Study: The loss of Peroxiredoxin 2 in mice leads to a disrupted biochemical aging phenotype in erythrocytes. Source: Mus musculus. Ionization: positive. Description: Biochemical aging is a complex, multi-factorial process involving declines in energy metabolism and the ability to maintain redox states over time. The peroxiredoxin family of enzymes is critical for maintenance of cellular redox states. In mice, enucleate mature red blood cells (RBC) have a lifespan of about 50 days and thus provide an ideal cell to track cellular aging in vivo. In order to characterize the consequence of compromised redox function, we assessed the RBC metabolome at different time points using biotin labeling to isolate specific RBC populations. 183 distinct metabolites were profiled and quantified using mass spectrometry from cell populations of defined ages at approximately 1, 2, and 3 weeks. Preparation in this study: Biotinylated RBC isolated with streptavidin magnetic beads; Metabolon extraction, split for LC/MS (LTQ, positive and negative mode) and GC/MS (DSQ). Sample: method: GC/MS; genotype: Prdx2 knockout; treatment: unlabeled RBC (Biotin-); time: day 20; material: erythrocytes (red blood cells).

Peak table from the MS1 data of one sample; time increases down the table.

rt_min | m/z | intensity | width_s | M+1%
16.18 | 280.4 | 2.1e5 | 1 | -
16.18 | 134.0 | 7.1e4 | 2 | -
16.19 | 342.9 | 7.6e4 | 1 | -
16.19 | 134.9 | 7.4e4 | 2 | -
16.20 | 340.1 | 9.3e4 | 4 | -
16.20 | 251.1 | 8.4e4 | 2 | -
16.20 | 179.0 | 7.0e4 | 1 | -
16.20 | 197.2 | 6.8e4 | 2 | -
16.21 | 206.0 | 2.1e5 | 5 | -
16.21 | 146.2 | 1.6e5 | 2 | -
16.21 | 428.9 | 1.3e5 | 2 | -
16.21 | 354.8 | 1.2e5 | 2 | -
16.22 | 132.6 | 1.3e5 | 3 | -
16.22 | 250.6 | 7.0e4 | 2 | -
16.22 | 205.4 | 1.5e5 | 2 | -
16.22 | 415.2 | 9.1e4 | 3 | -
16.22 | 203.2 | 7.9e4 | 2 | -
16.22 | 94.9 | 7.8e4 | 1 | -
16.22 | 268.1 | 6.6e4 | 1 | -
16.23 | 249.0 | 8.6e4 | 2 | -
16.23 | 431.2 | 7.7e4 | 1 | -
16.23 | 55.2 | 6.6e4 | 3 | -
16.23 | 430.2 | 8.8e4 | 2 | -
16.24 | 326.3 | 1.2e5 | 2 | -
16.24 | 204.5 | 1.1e5 | 2 | -
16.24 | 428.5 | 7.2e4 | 2 | -
16.24 | 369.2 | 6.5e4 | 1 | -
16.24 | 279.2 | 6.4e4 | 2 | -
16.25 | 119.1 | 7.9e4 | 4 | -
16.25 | 179.0 | 6.6e4 | 4 | -
16.25 | 339.7 | 7.5e4 | 2 | -
16.26 | 284.2 | 6.6e4 | 2 | -
16.26 | 124.9 | 7.8e4 | 1 | -
16.26 | 117.1 | 6.9e4 | 4 | -
16.27 | 356.2 | 9.5e4 | 3 | -
16.27 | 135.3 | 9.0e4 | 2 | -
16.27 | 295.3 | 6.5e4 | 1 | -
16.27 | 204.9 | 9.1e4 | 3 | -
16.27 | 103.1 | 8.1e4 | 1 | -
16.27 | 417.1 | 7.3e4 | 2 | -
